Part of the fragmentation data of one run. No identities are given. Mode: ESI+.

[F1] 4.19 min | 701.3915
peaks <- data.frame(mz = c(701.391),
  intensity = c(1000))

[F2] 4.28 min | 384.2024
peaks <- data.frame(mz = c(102.090, 133.085, 177.112, 381.691, 384.204),
  intensity = c(112, 107, 129, 79, 1000))

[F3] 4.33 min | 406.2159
peaks <- data.frame(mz = c(177.110, 403.703, 406.216),
  intensity = c(104, 75, 1000))

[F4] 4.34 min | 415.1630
peaks <- data.frame(mz = c(171.034, 189.040, 191.035, 209.048, 227.058, 228.063, 245.069, 246.075, 263.080, 264.082, 415.159),
  intensity = c(66, 53, 61, 353, 980, 159, 1000, 136, 653, 73, 87))

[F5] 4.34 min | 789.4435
peaks <- data.frame(mz = c(789.443),
  intensity = c(1000))

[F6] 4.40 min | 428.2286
peaks <- data.frame(mz = c(133.087, 144.074, 189.041, 218.098, 321.128, 331.172, 425.721, 428.228),
  intensity = c(117, 99, 48, 46, 66, 45, 127, 1000))

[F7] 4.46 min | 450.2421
peaks <- data.frame(mz = c(145.017, 177.116, 233.065, 447.233, 447.737, 448.232, 450.243),
  intensity = c(35, 56, 42, 59, 56, 44, 1000))

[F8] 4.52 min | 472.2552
peaks <- data.frame(mz = c(133.085, 144.078, 177.109, 233.062, 251.077, 262.125, 469.243, 469.743, 470.746, 472.255),
  intensity = c(43, 55, 57, 30, 48, 35, 72, 42, 32, 1000))

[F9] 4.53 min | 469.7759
peaks <- data.frame(mz = c(133.085, 177.110, 189.044, 218.097, 233.073, 240.109, 277.093),
  intensity = c(880, 1000, 538, 542, 724, 525, 636))

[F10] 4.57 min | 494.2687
peaks <- data.frame(mz = c(133.085, 144.077, 177.114, 202.104, 491.255, 491.762, 494.269),
  intensity = c(52, 40, 37, 23, 114, 55, 1000))

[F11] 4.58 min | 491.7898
peaks <- data.frame(mz = c(133.087, 144.076, 166.091, 177.110, 189.038, 221.137, 469.246),
  intensity = c(1000, 606, 520, 706, 654, 554, 532))

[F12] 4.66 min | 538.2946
peaks <- data.frame(mz = c(133.085, 134.087, 144.076, 166.089, 177.111, 395.485, 451.488, 535.790, 536.289, 538.295),
  intensity = c(62, 18, 27, 28, 44, 22, 17, 34, 26, 1000))

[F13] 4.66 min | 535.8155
peaks <- data.frame(mz = c(133.085, 144.075, 166.088, 177.111, 188.101, 210.115, 233.071, 287.147),
  intensity = c(1000, 900, 650, 803, 272, 382, 320, 262))

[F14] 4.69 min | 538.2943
peaks <- data.frame(mz = c(133.086, 144.074, 177.113, 395.480, 442.488, 538.291),
  intensity = c(54, 50, 60, 54, 40, 1000))

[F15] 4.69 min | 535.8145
peaks <- data.frame(mz = c(133.086, 144.073, 177.109, 221.138),
  intensity = c(1000, 432, 506, 345))

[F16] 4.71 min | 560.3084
peaks <- data.frame(mz = c(133.088, 144.075, 166.087, 177.112, 221.139, 557.297, 557.789, 558.317, 560.308),
  intensity = c(46, 68, 35, 44, 25, 32, 32, 23, 1000))

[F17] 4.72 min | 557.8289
peaks <- data.frame(mz = c(133.087, 144.076, 166.088, 177.113, 188.099),
  intensity = c(1000, 613, 568, 345, 895))

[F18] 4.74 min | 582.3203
peaks <- data.frame(mz = c(133.087, 144.078, 166.086, 177.111, 188.101, 221.136, 579.314, 580.316, 582.322),
  intensity = c(22, 47, 40, 51, 23, 32, 62, 57, 1000))

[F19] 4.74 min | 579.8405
peaks <- data.frame(mz = c(133.087, 144.075, 166.089, 177.111, 188.103, 199.094),
  intensity = c(1000, 615, 196, 423, 276, 289))

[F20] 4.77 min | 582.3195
peaks <- data.frame(mz = c(133.085, 144.076, 177.112, 579.813, 582.318),
  intensity = c(67, 47, 70, 47, 1000))

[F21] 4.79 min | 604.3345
peaks <- data.frame(mz = c(133.086, 144.075, 166.089, 177.111, 188.097, 221.138, 601.328, 601.834, 604.334),
  intensity = c(26, 113, 72, 45, 49, 29, 91, 58, 1000))

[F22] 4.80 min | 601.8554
peaks <- data.frame(mz = c(133.085, 144.077, 166.089, 177.110, 437.237, 479.227),
  intensity = c(1000, 582, 375, 283, 262, 242))

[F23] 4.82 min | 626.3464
peaks <- data.frame(mz = c(133.086, 144.077, 166.090, 177.111, 178.122, 188.100, 221.134, 623.343, 623.844, 626.347),
  intensity = c(56, 47, 45, 50, 21, 23, 33, 17, 33, 1000))

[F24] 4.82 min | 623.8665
peaks <- data.frame(mz = c(131.067, 133.086, 134.091, 144.074, 166.089, 177.110, 188.101, 210.115),
  intensity = c(214, 907, 362, 702, 623, 1000, 479, 344))

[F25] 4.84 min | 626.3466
peaks <- data.frame(mz = c(133.086, 144.075, 166.091, 177.111, 463.246, 623.346, 624.341, 626.348),
  intensity = c(79, 63, 63, 81, 44, 58, 36, 1000))

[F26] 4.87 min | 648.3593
peaks <- data.frame(mz = c(133.087, 144.077, 166.089, 177.112, 188.102, 210.116, 645.351, 646.346, 648.360),
  intensity = c(69, 116, 79, 45, 41, 56, 59, 39, 1000))

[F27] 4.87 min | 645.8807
peaks <- data.frame(mz = c(133.086, 144.076, 177.111, 188.101, 221.137, 232.129),
  intensity = c(477, 1000, 741, 210, 213, 344))

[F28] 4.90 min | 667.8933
peaks <- data.frame(mz = c(124.078, 133.086, 144.075, 166.091, 177.111, 188.099, 240.115, 254.143),
  intensity = c(179, 1000, 530, 411, 737, 333, 199, 264))

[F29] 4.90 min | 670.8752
peaks <- data.frame(mz = c(133.084, 144.075, 177.111, 667.364, 667.869, 670.874),
  intensity = c(90, 137, 77, 60, 70, 1000))

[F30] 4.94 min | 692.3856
peaks <- data.frame(mz = c(133.086, 144.075, 166.091, 177.110, 188.099, 689.377, 692.384),
  intensity = c(82, 117, 54, 75, 47, 61, 1000))

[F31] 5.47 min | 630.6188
peaks <- data.frame(mz = c(102.067, 124.080, 133.086, 144.076, 146.092, 166.089, 168.104, 174.071, 177.111, 188.101, 190.120, 199.093, 210.116, 221.135, 393.205, 507.270, 569.309, 613.340),
  intensity = c(233, 223, 1000, 599, 355, 591, 119, 120, 701, 420, 157, 171, 234, 153, 154, 133, 118, 152))

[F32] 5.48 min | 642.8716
peaks <- data.frame(mz = c(102.067, 124.080, 133.086, 137.060, 144.076, 146.092, 166.088, 168.106, 177.111, 178.116, 188.102, 210.116, 221.136, 232.128, 254.142, 349.180, 525.287, 595.336),
  intensity = c(165, 193, 1000, 154, 687, 343, 388, 226, 820, 123, 215, 153, 285, 224, 180, 122, 117, 123))

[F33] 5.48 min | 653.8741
peaks <- data.frame(mz = c(102.066, 124.080, 133.086, 144.076, 146.096, 152.057, 166.089, 175.092, 177.112, 188.100, 210.113, 221.138, 232.127, 254.140, 279.817, 331.173, 375.194, 393.210),
  intensity = c(166, 362, 1000, 860, 174, 175, 765, 142, 967, 683, 346, 283, 306, 278, 217, 175, 184, 173))

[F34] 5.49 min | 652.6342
peaks <- data.frame(mz = c(102.067, 124.078, 133.086, 144.077, 146.092, 155.099, 166.089, 177.111, 188.102, 190.118, 210.116, 221.138, 232.124, 254.138, 265.159, 331.171, 349.179, 481.263),
  intensity = c(149, 336, 732, 935, 273, 141, 734, 1000, 379, 180, 280, 222, 280, 166, 128, 149, 131, 140))

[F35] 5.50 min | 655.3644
peaks <- data.frame(mz = c(102.070, 124.080, 133.086, 144.075, 146.093, 152.060, 155.102, 166.088, 174.072, 177.112, 188.102, 196.082, 210.113, 221.136, 232.126, 613.340, 653.860, 655.365),
  intensity = c(153, 260, 1000, 502, 169, 159, 137, 390, 127, 674, 197, 136, 287, 187, 214, 155, 127, 565))

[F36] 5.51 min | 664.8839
peaks <- data.frame(mz = c(102.068, 124.081, 133.086, 144.076, 146.092, 155.099, 166.088, 168.104, 177.111, 188.102, 210.116, 221.138, 232.129, 349.179, 481.255, 569.313, 613.343, 657.363),
  intensity = c(141, 269, 1000, 763, 271, 142, 720, 106, 663, 369, 253, 151, 193, 103, 127, 156, 100, 154))

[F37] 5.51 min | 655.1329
peaks <- data.frame(mz = c(102.068, 111.075, 124.081, 133.086, 144.075, 146.094, 155.098, 166.090, 168.106, 177.111, 188.102, 196.085, 210.114, 218.100, 221.138, 232.128, 481.259, 653.612),
  intensity = c(341, 93, 200, 1000, 376, 365, 137, 328, 99, 901, 208, 127, 108, 97, 252, 172, 98, 105))

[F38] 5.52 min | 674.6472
peaks <- data.frame(mz = c(102.068, 124.080, 133.086, 144.076, 146.092, 155.099, 166.088, 174.071, 177.111, 188.102, 210.115, 221.137, 232.129, 254.141, 265.167, 419.223, 525.288, 657.360),
  intensity = c(385, 283, 1000, 563, 391, 156, 549, 144, 859, 408, 271, 172, 311, 126, 232, 140, 134, 135))

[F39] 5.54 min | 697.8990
peaks <- data.frame(mz = c(102.067, 124.080, 131.069, 133.086, 134.089, 144.076, 146.093, 166.089, 174.070, 177.111, 188.102, 210.113, 221.137, 232.129, 265.161, 479.248, 613.343, 697.891),
  intensity = c(279, 146, 120, 1000, 107, 542, 97, 494, 117, 612, 243, 169, 188, 148, 91, 106, 104, 122))

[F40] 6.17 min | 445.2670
peaks <- data.frame(mz = c(183.175, 188.032, 206.045, 240.230, 241.235, 242.236, 285.290, 307.270, 308.271, 445.265),
  intensity = c(27, 35, 208, 1000, 156, 31, 44, 90, 26, 92))

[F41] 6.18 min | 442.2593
peaks <- data.frame(mz = c(176.958, 183.172, 206.044, 212.968, 222.011, 240.231, 241.236, 258.032, 285.287, 307.271, 341.239, 359.258, 360.012, 378.015),
  intensity = c(32, 72, 197, 29, 30, 1000, 103, 27, 79, 54, 37, 29, 47, 43))

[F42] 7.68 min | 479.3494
peaks <- data.frame(mz = c(109.098, 239.239, 296.294, 297.296, 298.298, 308.289, 351.128, 369.140, 370.143, 371.139, 387.151, 388.152, 405.160, 406.163, 407.154, 423.171),
  intensity = c(23, 22, 1000, 262, 38, 36, 42, 131, 58, 22, 113, 29, 178, 35, 27, 73))

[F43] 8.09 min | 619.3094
peaks <- data.frame(mz = c(499.358, 500.360, 501.370, 619.308),
  intensity = c(130, 30, 22, 1000))

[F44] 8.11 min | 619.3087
peaks <- data.frame(mz = c(133.085, 499.357, 500.351, 539.361, 617.404, 619.308),
  intensity = c(18, 89, 19, 20, 22, 1000))

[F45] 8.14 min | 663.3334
peaks <- data.frame(mz = c(133.084, 177.108, 371.157, 543.381, 544.392, 663.334),
  intensity = c(43, 43, 31, 93, 43, 1000))

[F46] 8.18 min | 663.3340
peaks <- data.frame(mz = c(133.084, 177.112, 255.231, 337.206, 543.386, 544.387, 561.395, 562.408, 563.397, 660.397, 661.387, 663.334),
  intensity = c(62, 30, 27, 19, 151, 39, 20, 26, 20, 19, 56, 1000))

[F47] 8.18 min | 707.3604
peaks <- data.frame(mz = c(133.086, 144.077, 177.111, 255.230, 256.229, 587.418, 605.424, 606.417, 607.427, 707.358),
  intensity = c(40, 33, 45, 71, 39, 58, 55, 49, 49, 1000))

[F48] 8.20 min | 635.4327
peaks <- data.frame(mz = c(133.083, 635.436),
  intensity = c(46, 1000))

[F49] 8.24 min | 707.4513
peaks <- data.frame(mz = c(188.101, 707.455),
  intensity = c(50, 1000))

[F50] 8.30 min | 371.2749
peaks <- data.frame(mz = c(268.253, 283.261, 284.264, 371.275),
  intensity = c(39, 407, 112, 1000))

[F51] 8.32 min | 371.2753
peaks <- data.frame(mz = c(283.262, 284.264, 285.270, 310.308, 311.310, 354.333, 371.275),
  intensity = c(1000, 174, 32, 128, 21, 26, 109))

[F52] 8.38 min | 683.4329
peaks <- data.frame(mz = c(597.332, 683.431),
  intensity = c(37, 1000))

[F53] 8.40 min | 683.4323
peaks <- data.frame(mz = c(177.111, 683.432),
  intensity = c(22, 1000))

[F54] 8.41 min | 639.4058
peaks <- data.frame(mz = c(553.295, 639.407),
  intensity = c(31, 1000))

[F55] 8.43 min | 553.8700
peaks <- data.frame(mz = c(133.086, 144.077, 166.090, 177.113, 333.186, 551.352, 552.358),
  intensity = c(73, 66, 47, 64, 47, 1000, 420))

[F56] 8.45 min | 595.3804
peaks <- data.frame(mz = c(509.272, 595.380),
  intensity = c(45, 1000))

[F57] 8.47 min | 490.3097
peaks <- data.frame(mz = c(133.086, 144.075, 177.110, 289.158, 331.169, 333.184, 377.216, 481.253, 487.315, 487.356, 490.309),
  intensity = c(69, 91, 54, 70, 27, 48, 38, 37, 29, 40, 1000))

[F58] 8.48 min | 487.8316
peaks <- data.frame(mz = c(124.078, 133.087, 144.078, 166.089, 177.111, 188.100, 289.159, 333.190, 375.193, 377.213, 378.223, 435.219, 481.262),
  intensity = c(604, 1000, 544, 373, 720, 504, 521, 604, 385, 448, 484, 315, 481))

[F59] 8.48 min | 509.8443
peaks <- data.frame(mz = c(324.323, 325.331, 379.160, 421.223, 507.327, 508.331),
  intensity = c(42, 28, 21, 32, 1000, 472))

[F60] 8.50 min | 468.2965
peaks <- data.frame(mz = c(117.088, 133.085, 144.074, 166.092, 177.110, 221.136, 233.069, 289.160, 333.188, 377.212, 385.174, 443.266, 465.304, 465.797, 466.302, 468.296),
  intensity = c(36, 58, 41, 46, 102, 41, 49, 54, 49, 67, 32, 45, 61, 57, 43, 1000))

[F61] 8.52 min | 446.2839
peaks <- data.frame(mz = c(144.077, 221.138, 333.185, 443.779, 444.340, 446.283),
  intensity = c(55, 46, 110, 60, 54, 1000))

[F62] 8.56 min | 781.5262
peaks <- data.frame(mz = c(177.108, 781.527),
  intensity = c(9, 1000))

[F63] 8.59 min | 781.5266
peaks <- data.frame(mz = c(781.528),
  intensity = c(1000))

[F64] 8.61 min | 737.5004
peaks <- data.frame(mz = c(133.084, 737.501),
  intensity = c(13, 1000))

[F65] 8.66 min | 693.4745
peaks <- data.frame(mz = c(283.267, 693.474),
  intensity = c(32, 1000))

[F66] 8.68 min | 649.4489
peaks <- data.frame(mz = c(177.111, 283.258, 284.270, 649.449),
  intensity = c(15, 23, 15, 1000))

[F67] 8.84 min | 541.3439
peaks <- data.frame(mz = c(133.085, 144.074, 177.111, 188.098, 283.262, 333.185, 340.318, 341.320, 375.200, 377.212, 541.342),
  intensity = c(114, 44, 44, 41, 56, 76, 121, 64, 47, 40, 1000))

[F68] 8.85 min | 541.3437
peaks <- data.frame(mz = c(133.085, 144.077, 166.089, 177.113, 215.128, 221.136, 283.260, 284.259, 333.189, 340.320, 541.343),
  intensity = c(69, 60, 35, 69, 38, 39, 66, 51, 99, 78, 1000))

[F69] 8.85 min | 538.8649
peaks <- data.frame(mz = c(133.084, 144.075, 177.111, 221.144, 283.259, 333.187, 340.315, 421.247, 525.287),
  intensity = c(937, 934, 943, 681, 1000, 448, 379, 528, 428))

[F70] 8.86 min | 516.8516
peaks <- data.frame(mz = c(133.085, 144.075, 166.090, 177.111, 187.134, 188.135, 221.135, 233.068, 265.172, 277.091, 283.261, 284.264, 289.162, 333.186, 377.211, 413.296, 421.243, 514.443),
  intensity = c(777, 663, 316, 621, 1000, 355, 567, 195, 306, 238, 974, 391, 231, 452, 343, 186, 198, 301))

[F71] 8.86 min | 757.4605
peaks <- data.frame(mz = c(133.087, 134.091, 144.076, 155.098, 166.088, 168.106, 177.111, 188.101, 210.113, 221.137, 232.127, 283.261, 284.265, 285.266, 373.255, 377.207, 457.282, 485.304),
  intensity = c(149, 48, 120, 49, 133, 40, 150, 111, 54, 54, 49, 1000, 248, 68, 37, 47, 43, 49))

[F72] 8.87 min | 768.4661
peaks <- data.frame(mz = c(124.080, 133.084, 144.078, 157.082, 166.090, 177.110, 188.102, 210.115, 221.137, 232.127, 254.145, 283.262, 284.264, 331.173, 333.189, 377.212, 441.284, 657.370),
  intensity = c(58, 104, 132, 37, 120, 103, 67, 42, 32, 43, 49, 1000, 169, 32, 33, 72, 46, 48))

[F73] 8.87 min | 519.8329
peaks <- data.frame(mz = c(144.076, 162.989, 177.111, 188.102, 255.231, 359.208, 376.205, 517.368, 519.830),
  intensity = c(135, 62, 47, 66, 50, 69, 49, 1000, 835))

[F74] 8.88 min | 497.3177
peaks <- data.frame(mz = c(133.085, 144.073, 177.112, 289.162, 333.187, 377.212, 427.213, 494.309, 494.808, 497.317),
  intensity = c(75, 28, 49, 18, 37, 69, 27, 28, 29, 1000))

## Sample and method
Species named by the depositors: Homo sapiens
Acquired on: maXis
Material: child mattress dust
Health: no asthma
Title: Mattress Dust
